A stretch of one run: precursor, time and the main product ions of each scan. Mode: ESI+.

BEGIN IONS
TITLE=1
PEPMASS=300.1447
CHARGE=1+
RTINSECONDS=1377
283.1435 100
282.1937 46
258.2420 15
240.9595 12
254.0956 6
155.1376 5
272.9614 5
257.1230 4
247.2615 4
194.2318 4
END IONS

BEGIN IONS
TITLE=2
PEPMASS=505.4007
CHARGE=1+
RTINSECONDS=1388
496.8634 100
505.4077 71
497.4911 54
487.4176 46
488.3472 22
447.2034 19
445.4209 12
431.3472 11
407.2514 9
449.1445 9
473.2385 6
303.1274 6
446.2963 5
475.7773 5
252.9944 5
223.0621 5
293.1223 4
426.9253 4
420.3711 4
313.2294 4
271.0878 4
426.2838 4
448.1663 4
452.3423 4
411.2461 3
421.1594 3
432.2260 3
444.3875 3
END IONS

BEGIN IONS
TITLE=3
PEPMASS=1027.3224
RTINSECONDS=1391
978.2812 100
977.5457 69
976.7556 16
237.0387 12
756.2244 4
755.1830 4
238.0402 3
682.1884 2
681.1909 2
311.0842 2
END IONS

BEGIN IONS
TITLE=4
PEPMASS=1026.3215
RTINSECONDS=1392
977.3178 100
976.3997 14
237.0815 10
755.2072 5
681.2057 3
END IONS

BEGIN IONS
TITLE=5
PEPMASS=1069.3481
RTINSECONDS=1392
1013.8045 100
957.7703 20
1012.7184 11
1008.8699 10
787.6648 7
1052.0216 7
1009.9998 6
1034.0162 5
984.6694 5
901.6046 4
658.9203 4
1014.5189 3
1015.7980 3
689.3408 3
823.9225 3
657.4270 2
833.7737 2
1011.7546 2
760.4247 2
1051.0823 2
652.7579 2
1023.0128 2
END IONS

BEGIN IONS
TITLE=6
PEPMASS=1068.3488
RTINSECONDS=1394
1012.7433 100
787.3886 38
956.8511 11
740.6400 7
503.2075 7
812.5522 6
874.6643 4
505.4707 4
1049.9058 4
952.4395 4
1011.8387 4
770.2087 4
992.5416 4
759.5858 4
1008.9309 4
1010.6665 3
1023.3585 3
967.4943 3
832.6899 3
1032.8751 3
810.8589 3
418.2769 3
835.6035 2
1048.7804 2
1019.7036 2
708.0748 2
END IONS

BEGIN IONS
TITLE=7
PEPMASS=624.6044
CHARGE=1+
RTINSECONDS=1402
615.9458 100
606.5224 80
566.2408 68
564.2469 61
567.2065 32
568.2349 26
539.7758 24
342.6967 23
596.3004 20
410.1519 20
536.4425 20
396.1330 19
387.9672 19
607.4307 17
439.2671 17
589.3552 17
556.8079 16
197.2135 16
563.3221 15
585.9392 14
616.6637 14
461.1902 14
220.9827 14
480.4853 13
495.7159 13
490.3626 13
595.1224 12
548.4954 12
END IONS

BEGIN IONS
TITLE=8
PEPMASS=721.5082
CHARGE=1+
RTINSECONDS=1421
703.4357 100
704.4199 44
661.5925 37
636.2036 25
663.6288 22
483.4531 19
685.5497 18
663.0017 18
637.0016 15
633.3979 14
660.7841 13
645.4409 11
686.3490 11
461.4293 10
591.4551 10
463.0876 10
423.2731 10
705.0476 10
605.2200 10
647.5727 10
552.7429 9
470.1488 9
283.2348 9
275.1946 9
533.2699 9
559.3683 8
509.5433 8
617.8098 8
END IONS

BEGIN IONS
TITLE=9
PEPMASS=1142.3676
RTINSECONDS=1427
797.5362 100
1124.7118 54
1103.6913 44
311.0877 39
1027.0511 29
1057.6129 29
1083.8489 28
1093.0096 21
670.5269 20
886.7263 19
1054.0751 17
1098.8268 17
673.5013 16
798.4838 15
410.1671 15
1056.0338 15
1107.2024 14
515.2945 13
1113.9630 11
1057.0028 11
946.6732 11
1084.8086 10
505.2523 10
752.1556 9
522.2287 9
1060.0797 9
1083.1449 9
973.6854 9
END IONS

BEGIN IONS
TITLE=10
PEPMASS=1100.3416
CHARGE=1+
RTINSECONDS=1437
1052.3530 100
756.6066 17
1051.0469 11
1083.1610 9
1075.5870 8
755.6203 7
1084.0323 5
237.0567 5
830.4065 4
936.9494 4
1041.8033 3
1078.0377 3
1038.0469 3
757.6391 3
1084.9036 2
1069.8450 2
1015.7653 2
1076.2285 2
1025.6647 2
1024.0228 2
1092.5967 2
776.2582 2
767.5943 2
END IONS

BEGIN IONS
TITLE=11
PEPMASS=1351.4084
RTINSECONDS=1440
1266.4312 100
1333.9392 66
1306.5146 36
1294.0581 31
1165.8217 26
1250.9833 25
1235.4142 24
1167.4696 23
1290.7501 23
1292.0192 22
1100.7167 21
1289.5869 20
1283.2446 17
1314.8719 17
850.7830 16
1292.7075 15
1302.1237 15
1257.5643 15
858.9022 15
1304.7428 14
855.3210 13
1201.7927 13
1002.8954 12
863.8826 12
1313.3257 12
1332.7538 12
1252.9952 12
886.5349 11
END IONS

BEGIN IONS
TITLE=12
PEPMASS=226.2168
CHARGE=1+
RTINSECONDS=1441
86.1055 100
166.0780 78
167.1914 73
141.1749 69
208.0935 47
168.1866 39
123.0883 25
150.1956 21
209.1992 17
169.1372 9
142.9441 6
109.1323 5
184.9982 5
126.1603 5
155.1702 4
152.0943 4
190.1967 4
194.1902 3
181.1344 2
119.0492 2
END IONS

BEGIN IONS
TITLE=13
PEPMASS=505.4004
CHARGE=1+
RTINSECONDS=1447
496.9872 100
407.2919 98
487.4204 45
408.2578 25
488.3195 16
445.2294 12
447.3174 11
385.2633 10
253.0684 7
462.1810 7
427.3005 6
429.2861 6
393.4029 5
486.5074 5
469.3293 5
377.4605 4
301.2812 4
499.4688 4
433.3482 4
431.3004 3
267.1137 3
387.1604 3
435.0523 3
359.1944 3
151.0719 3
400.2123 3
465.9965 3
283.2726 3
END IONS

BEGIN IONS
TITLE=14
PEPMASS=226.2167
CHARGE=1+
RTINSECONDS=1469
86.1142 100
166.0850 96
141.0981 65
167.1467 63
168.1982 38
208.2611 34
123.0886 22
209.1078 16
140.1604 13
184.0809 11
180.1546 9
154.1665 5
137.1408 5
69.0980 4
144.1257 4
128.1436 4
191.1601 3
95.0598 2
98.1314 2
192.2166 2
END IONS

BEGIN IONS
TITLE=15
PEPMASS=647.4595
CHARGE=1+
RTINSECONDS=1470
647.4609 100
441.2932 12
347.1786 4
591.3987 3
442.2967 2
385.2306 1
403.2412 1
189.1646 1
147.1174 1
592.4018 1
291.1156 1
END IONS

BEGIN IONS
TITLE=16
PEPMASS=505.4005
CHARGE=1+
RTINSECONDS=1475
497.0242 100
487.2825 41
488.3693 28
445.2979 21
252.9507 20
447.0763 11
417.2504 9
446.1567 8
319.9934 6
351.3695 6
463.5274 6
420.0312 5
370.7190 5
448.2769 5
283.3191 4
459.2550 4
468.7478 4
181.0699 4
405.8689 4
269.2478 4
364.8949 3
123.1099 3
174.1253 3
497.8467 3
282.0012 3
271.0889 3
325.1534 3
449.4081 3
END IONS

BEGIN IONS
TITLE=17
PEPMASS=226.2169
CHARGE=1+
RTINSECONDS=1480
141.1167 100
166.2117 93
208.1392 72
140.0871 23
169.2181 16
209.2404 15
127.1605 11
155.1773 10
180.1243 9
152.1712 7
126.0682 6
185.1138 6
165.1515 5
136.1668 4
138.1225 4
149.1295 3
142.1833 3
179.0981 3
86.9615 3
144.1476 3
116.1326 2
END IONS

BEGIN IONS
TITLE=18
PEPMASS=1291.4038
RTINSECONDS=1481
1273.8330 100
1273.0050 91
1206.0488 76
1232.0656 49
1288.0173 48
1255.0067 45
1231.1528 40
1246.2345 34
1271.9431 34
1275.9425 29
1185.8638 27
1201.7130 23
969.6316 21
661.6921 20
1239.7563 17
767.9826 16
1179.0170 16
1132.6737 12
1233.9266 10
613.3561 10
919.2459 10
1001.8134 9
1141.7461 7
571.3484 6
1253.7684 6
END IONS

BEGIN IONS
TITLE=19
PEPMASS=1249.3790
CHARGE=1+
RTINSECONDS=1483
237.0801 100
238.0810 18
223.0639 11
207.0690 7
163.0614 6
311.0956 4
323.3982 4
1038.5156 4
271.7271 4
357.4339 4
165.0640 4
672.5017 3
716.7311 3
101.9431 3
996.4744 3
495.8778 3
507.7827 3
150.9460 3
885.4832 3
233.8257 3
401.0002 3
END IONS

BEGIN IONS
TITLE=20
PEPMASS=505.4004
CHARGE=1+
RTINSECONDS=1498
497.0696 100
487.4989 23
253.0620 10
447.1671 9
445.1277 8
488.3651 7
431.3617 7
417.2293 6
446.1816 6
469.3421 6
463.3188 5
486.8339 4
281.1869 4
462.2615 4
320.1060 4
301.1796 3
370.7540 3
349.2855 3
415.1220 3
470.4261 3
367.3008 2
489.4341 2
375.1296 2
459.6680 2
295.2137 2
297.0247 2
497.9477 2
377.0466 2
END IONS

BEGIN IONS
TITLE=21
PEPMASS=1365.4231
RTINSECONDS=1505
1306.0319 100
1031.3224 99
1321.0270 85
1235.3684 83
1302.8972 78
1347.8352 77
891.6923 75
1322.0042 74
1362.5663 69
711.5983 57
1284.0515 54
1317.8069 54
1055.2129 54
1348.4717 40
1180.0026 36
1314.2584 36
1164.5510 22
1157.5116 20
END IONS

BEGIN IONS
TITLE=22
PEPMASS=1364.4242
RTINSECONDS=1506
1346.9867 100
956.8236 75
1310.3580 67
1345.8644 42
1112.1334 41
1246.5996 38
822.1743 38
917.6130 32
497.0037 31
1326.5210 29
937.6283 23
1024.0503 22
1335.8934 18
1093.0519 18
1311.8873 17
1328.8475 16
1247.8058 13
1320.1797 12
1279.9473 9
END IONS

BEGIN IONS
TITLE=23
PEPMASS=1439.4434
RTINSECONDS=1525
1421.4752 100
1418.8777 56
1049.9324 51
1389.0841 43
1294.5231 41
1354.9728 38
400.3928 38
1372.7941 38
1365.2405 35
1398.7017 30
1381.3710 29
415.4512 28
1353.6123 25
1323.3975 24
1092.3110 23
947.9277 19
1371.1847 18
1310.7926 17
1375.0266 17
1185.4038 16
593.5066 15
1138.9836 15
818.0391 14
1378.4768 13
834.1158 11
1379.2229 9
1387.1256 8
END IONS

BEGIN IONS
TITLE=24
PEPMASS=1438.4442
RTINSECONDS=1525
1391.9740 100
1294.8934 37
1420.1199 35
1378.7637 32
1421.0441 32
1381.2937 25
1338.2872 22
1055.1472 21
1416.3788 20
816.5287 20
1251.0383 19
1294.1412 17
1410.1993 17
1367.2401 16
1274.1403 16
979.5378 16
1288.8875 15
1404.0127 15
1088.8428 14
1372.3348 13
1401.8030 13
1104.8668 12
1322.2891 12
1380.2252 12
828.0565 11
1407.3142 10
1370.2073 10
1365.2573 10
END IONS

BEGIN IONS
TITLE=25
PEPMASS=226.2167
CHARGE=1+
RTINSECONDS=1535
86.1216 100
100.0823 87
166.1103 63
167.1455 41
208.2322 35
150.1847 13
169.1685 12
209.1332 9
184.2024 8
140.1617 7
180.2039 6
165.1329 4
185.1044 4
127.1611 4
162.1137 3
136.9763 3
58.0427 2
128.1022 2
END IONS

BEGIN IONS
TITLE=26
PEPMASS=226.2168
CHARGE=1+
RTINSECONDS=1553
100.1187 100
166.1082 83
226.2142 71
141.1254 69
167.1676 58
168.2009 47
208.2505 42
209.2164 12
127.1595 10
184.2255 9
155.0846 7
99.1218 6
126.1457 6
143.1625 5
180.1545 4
98.1217 3
128.0820 3
194.1297 3
144.1705 3
164.1664 3
58.0171 2
END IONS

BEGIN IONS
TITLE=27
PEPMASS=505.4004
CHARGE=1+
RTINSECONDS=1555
496.7805 100
497.3924 62
487.4221 46
253.0354 28
488.3152 27
445.3383 23
447.2354 22
449.3452 16
443.4059 11
461.2502 11
370.9923 8
269.1076 7
329.2814 7
469.2942 7
271.1433 7
446.3022 7
448.3665 6
452.9467 6
379.0565 6
419.8547 5
391.1893 5
320.0834 5
489.2616 5
431.2009 4
459.2951 4
417.1980 4
385.1440 4
310.9274 4
END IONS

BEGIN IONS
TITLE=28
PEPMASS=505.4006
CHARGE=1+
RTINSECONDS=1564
496.8218 100
497.4516 46
488.2957 31
487.2724 30
252.9857 24
447.2346 22
445.1845 18
417.0967 13
421.0584 12
283.0424 12
464.1406 8
420.1258 8
463.2632 7
320.0302 7
387.1028 7
461.3599 6
295.0972 6
363.2498 6
281.1725 5
446.1656 5
431.2188 5
408.1747 5
418.2898 5
334.9669 5
448.1354 4
390.8521 4
469.5042 4
227.1994 4
END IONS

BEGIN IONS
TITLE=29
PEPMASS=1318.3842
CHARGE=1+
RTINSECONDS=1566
1300.6528 100
1302.4326 60
1301.4836 53
1259.4900 42
1282.8582 37
1234.1735 34
1283.6724 27
868.8206 21
763.4285 20
1192.1415 19
745.7706 19
1235.0505 17
1274.6578 17
1255.4569 17
1006.9537 17
630.7808 17
1018.7164 15
1256.6427 15
810.0069 14
1186.8218 14
560.5915 13
585.9056 13
401.2546 13
1143.3351 12
1189.1088 12
1263.6407 11
1280.3749 11
1238.9681 11
END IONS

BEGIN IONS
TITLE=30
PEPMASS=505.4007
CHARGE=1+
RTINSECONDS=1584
505.3966 100
497.0523 88
487.3779 36
445.0569 19
488.3993 18
252.9661 17
447.2219 17
281.0694 6
387.0920 6
419.9815 6
269.1383 5
464.0714 5
445.7878 5
254.0075 5
459.4700 5
421.1458 5
463.2431 4
404.8940 4
437.1356 4
367.1880 4
423.3069 4
267.0232 4
469.4825 4
390.0158 4
319.8916 4
417.1462 4
462.3666 4
461.1906 4
END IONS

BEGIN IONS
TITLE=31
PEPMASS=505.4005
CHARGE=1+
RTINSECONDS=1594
505.4047 100
496.8748 53
497.5205 45
253.0718 35
488.3994 25
487.4478 25
447.1652 17
445.1890 16
320.1815 8
468.8653 7
269.0985 7
301.1360 6
361.3902 6
387.2407 6
446.1731 5
469.7814 5
123.1194 5
283.0029 5
255.2005 4
463.3771 4
335.2943 4
421.0227 4
434.3416 4
323.1143 4
417.0358 3
355.4210 3
429.4814 3
285.3083 3
END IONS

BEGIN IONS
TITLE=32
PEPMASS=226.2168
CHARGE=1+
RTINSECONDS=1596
86.0881 100
166.1276 72
167.2188 67
141.1140 56
168.2171 48
208.1996 27
140.1772 12
150.1720 11
209.2090 10
184.1792 8
127.1046 8
169.1862 5
57.9653 3
143.1798 3
126.0809 3
165.2067 3
184.9628 3
183.1811 2
END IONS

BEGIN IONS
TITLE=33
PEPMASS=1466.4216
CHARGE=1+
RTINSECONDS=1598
1449.0132 100
1408.3937 58
1449.8700 48
1407.2764 40
1427.6990 38
1381.8578 26
1394.6508 21
1132.9700 20
1431.0435 20
1413.7200 20
1415.9153 16
1119.2018 16
1139.9070 15
973.6372 15
1409.1357 14
1322.1295 13
1382.4879 13
1103.2864 12
1434.4082 12
872.3260 11
1403.6637 11
1435.6213 10
1432.3492 10
1126.7560 10
1458.0367 10
940.9193 10
1423.5205 10
1133.9066 9
END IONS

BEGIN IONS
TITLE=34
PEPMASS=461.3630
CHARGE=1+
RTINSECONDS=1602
289.0987 100
303.1110 82
141.1025 78
155.1217 57
99.0748 42
85.1007 38
307.1524 35
321.2731 31
148.9891 11
443.3921 8
113.1337 6
452.9503 6
403.2881 6
167.0866 5
401.1518 5
444.3038 3
END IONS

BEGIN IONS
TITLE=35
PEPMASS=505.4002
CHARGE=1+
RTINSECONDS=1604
496.8119 100
487.4062 62
253.0277 61
497.4590 42
447.1623 31
488.3607 29
445.1207 27
446.1208 25
463.1114 17
448.0176 13
379.7337 12
470.3676 11
387.1849 11
420.0614 10
361.2817 10
267.0143 10
417.2328 10
269.1314 8
459.2248 8
477.3815 7
365.0544 7
283.1944 7
389.0788 6
337.0605 6
301.0556 6
329.0896 6
320.1399 6
351.3459 5
END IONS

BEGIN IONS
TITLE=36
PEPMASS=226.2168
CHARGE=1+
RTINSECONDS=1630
86.0964 100
166.1586 76
167.1673 63
141.1581 55
168.1735 50
208.1685 32
209.2453 14
169.0772 7
150.1816 6
165.2013 6
155.2008 6
58.0280 4
193.1422 4
69.1009 3
185.1739 3
126.1355 3
86.9967 3
152.1775 2
136.0835 2
144.1716 2
142.1402 2
END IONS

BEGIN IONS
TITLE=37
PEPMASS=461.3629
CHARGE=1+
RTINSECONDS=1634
289.0969 100
141.1362 89
303.1223 88
155.0939 58
99.0773 44
307.1484 38
85.1101 36
321.1661 34
443.2990 11
149.0929 9
83.0772 7
403.1830 5
401.1945 5
97.0863 3
452.9689 2
444.3166 2
END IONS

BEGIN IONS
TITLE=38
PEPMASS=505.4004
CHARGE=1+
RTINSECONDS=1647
487.3438 100
496.7270 79
253.0358 70
497.4086 63
447.1541 52
445.1565 29
469.2800 23
488.3133 23
417.4277 20
489.3832 13
361.2423 12
269.0036 12
283.0959 10
233.2896 10
461.3681 9
193.0300 9
263.1510 9
420.4043 9
386.8743 8
470.1065 8
311.2697 8
351.2827 7
329.2003 7
467.2886 7
267.1167 7
268.0605 7
332.3059 7
215.0061 7
END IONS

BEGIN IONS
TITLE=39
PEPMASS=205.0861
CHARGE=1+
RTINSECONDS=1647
205.1704 100
205.1238 34
205.0863 25
205.1471 23
205.1942 8
204.1754 6
204.0787 5
END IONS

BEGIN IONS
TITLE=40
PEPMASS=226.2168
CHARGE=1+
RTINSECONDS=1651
86.1136 100
100.0929 98
141.1018 65
167.1768 64
226.2188 60
166.1317 54
168.1835 44
208.1266 36
123.1028 25
169.1917 16
209.2328 11
150.1297 10
184.2186 10
140.1465 7
184.9598 4
99.1222 3
198.2326 2
END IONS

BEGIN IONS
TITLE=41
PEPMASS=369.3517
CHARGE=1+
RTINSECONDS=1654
243.1384 100
287.2479 67
233.2130 66
161.0928 63
203.1511 54
257.1843 53
259.2185 51
135.0907 50
189.1492 47
147.0894 46
273.2188 38
175.1378 36
229.1331 35
149.0800 30
215.1891 29
219.2419 26
247.2049 26
217.1872 22
205.1809 21
179.1785 18
313.2676 17
163.1592 17
245.2168 16
285.2969 15
201.1777 14
109.0921 13
165.1452 13
271.2473 13
END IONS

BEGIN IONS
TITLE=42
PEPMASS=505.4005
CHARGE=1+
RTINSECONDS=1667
497.1407 100
505.3972 59
488.3848 19
446.3813 18
487.5198 16
445.2933 15
447.2440 8
449.3689 7
253.0666 6
269.0166 6
469.0411 5
309.0847 5
393.1285 5
389.3173 5
429.2166 4
400.9078 4
378.2252 4
489.2353 4
273.1783 4
433.3795 3
321.2032 3
266.9886 3
417.1117 3
486.7964 3
361.8270 3
359.3199 3
193.0789 3
368.0726 3
END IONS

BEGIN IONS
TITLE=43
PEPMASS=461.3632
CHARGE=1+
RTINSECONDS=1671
289.0969 100
141.0829 82
303.1171 82
155.0877 65
99.1166 43
85.0807 38
307.1330 34
321.1962 28
461.3693 14
148.9894 12
443.1500 8
113.1472 8
403.1555 5
452.7485 5
444.3033 3
401.2802 3
166.9929 2
425.2141 2
END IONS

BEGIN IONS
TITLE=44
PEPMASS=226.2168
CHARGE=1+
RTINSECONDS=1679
100.0998 100
86.0945 88
166.1383 60
141.1025 47
168.2122 35
208.1776 20
123.0904 16
209.0910 9
184.2009 6
126.1433 5
164.1533 4
127.1383 3
136.0435 3
192.1793 3
143.1183 2
185.0664 2
99.1359 2
193.0532 2
END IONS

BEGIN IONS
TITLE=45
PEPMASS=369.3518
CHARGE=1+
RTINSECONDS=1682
243.2244 100
369.3492 73
161.1233 69
233.2135 69
287.2509 65
135.1314 63
259.2313 59
203.1646 54
189.1384 54
257.2218 53
147.0989 46
273.2670 44
215.1759 41
149.1280 39
229.1941 36
175.1388 35
219.1939 28
247.2536 27
217.1783 24
205.1518 24
163.1021 24
313.2739 23
179.1841 21
285.2257 17
245.2766 17
201.1447 15
271.3175 12
109.1365 11
END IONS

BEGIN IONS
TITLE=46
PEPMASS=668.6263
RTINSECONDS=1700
370.3547 100
371.3292 97
369.3530 49
311.3853 28
659.7676 25
283.3521 22
650.8002 21
651.6163 20
610.5898 10
284.2948 4
553.2598 4
608.3677 4
660.5696 4
633.6027 3
497.4776 3
613.4026 3
583.1093 3
440.0695 2
390.2285 2
342.3494 2
549.2622 2
538.4485 2
END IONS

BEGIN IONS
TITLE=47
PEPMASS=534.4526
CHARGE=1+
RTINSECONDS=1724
534.4514 100
517.3560 33
516.4552 20
475.3746 14
477.3102 12
385.2300 10
453.0030 9
186.0856 9
449.1730 8
476.2695 7
447.2448 7
474.3287 6
450.1573 6
499.2578 5
526.2833 5
311.1201 5
525.5287 5
518.4720 4
439.3571 4
489.0719 4
384.2615 4
125.1190 4
528.5358 3
471.2722 3
459.2135 3
263.1710 3
422.4767 3
492.2606 3
END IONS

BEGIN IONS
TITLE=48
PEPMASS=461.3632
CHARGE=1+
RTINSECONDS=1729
289.1034 100
303.1009 87
141.1089 75
155.1154 58
99.0951 44
307.1848 41
85.1000 35
321.1876 30
461.3640 16
403.1521 12
443.3025 10
149.0771 9
113.1535 8
401.2562 8
452.8585 7
167.1119 3
444.3135 3
329.2969 2
404.3109 2
402.2619 2
345.1916 2
376.0558 2
END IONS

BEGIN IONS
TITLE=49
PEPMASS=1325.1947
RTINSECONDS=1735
1294.8893 100
673.6772 89
1307.0923 58
1295.6259 29
1265.2557 28
1282.8016 22
1306.2247 22
674.6850 21
1267.7446 20
1239.9174 20
1312.8835 18
555.3666 16
1044.0736 16
977.7157 16
1315.8871 14
1291.2233 14
827.0800 13
615.0798 13
1252.8079 13
1279.9459 12
1030.3004 12
1277.2186 11
1269.0433 11
1288.7656 11
1217.5505 11
1313.8075 10
1289.5742 10
1267.0762 9
END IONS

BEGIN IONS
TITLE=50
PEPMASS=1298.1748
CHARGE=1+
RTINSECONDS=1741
1279.1481 100
1281.9688 25
1279.9523 22
673.6938 16
1238.0824 14
1267.0765 11
1046.0065 11
1044.1185 10
1250.6526 10
1280.8969 9
894.7073 9
1265.7966 9
1267.9767 8
1105.0554 7
1240.7900 7
1099.9756 7
1239.6517 6
1147.8049 6
1024.6250 6
620.2663 6
1264.9033 5
1035.5701 5
1047.8976 5
1148.8359 5
985.8038 5
END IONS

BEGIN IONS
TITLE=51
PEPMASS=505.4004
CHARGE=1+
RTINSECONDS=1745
497.0576 100
487.4321 16
447.2687 13
488.3438 13
445.3233 7
446.2687 6
389.1793 5
469.4508 5
417.1608 4
473.4788 4
448.2509 4
429.4139 3
486.7856 3
437.0684 3
462.2743 3
387.2488 3
444.6702 3
363.3105 3
253.0691 3
324.6808 2
291.3066 2
359.3437 2
301.1670 2
404.3262 2
463.4066 2
390.1337 2
223.0610 2
421.0928 2
END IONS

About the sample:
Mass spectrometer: LTQ Velos ETD
Preparation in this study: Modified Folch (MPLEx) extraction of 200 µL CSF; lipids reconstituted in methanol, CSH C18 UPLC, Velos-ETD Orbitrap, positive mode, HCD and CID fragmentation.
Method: lipidomics LC-MS/MS positive mode
Run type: pooled QC
Project: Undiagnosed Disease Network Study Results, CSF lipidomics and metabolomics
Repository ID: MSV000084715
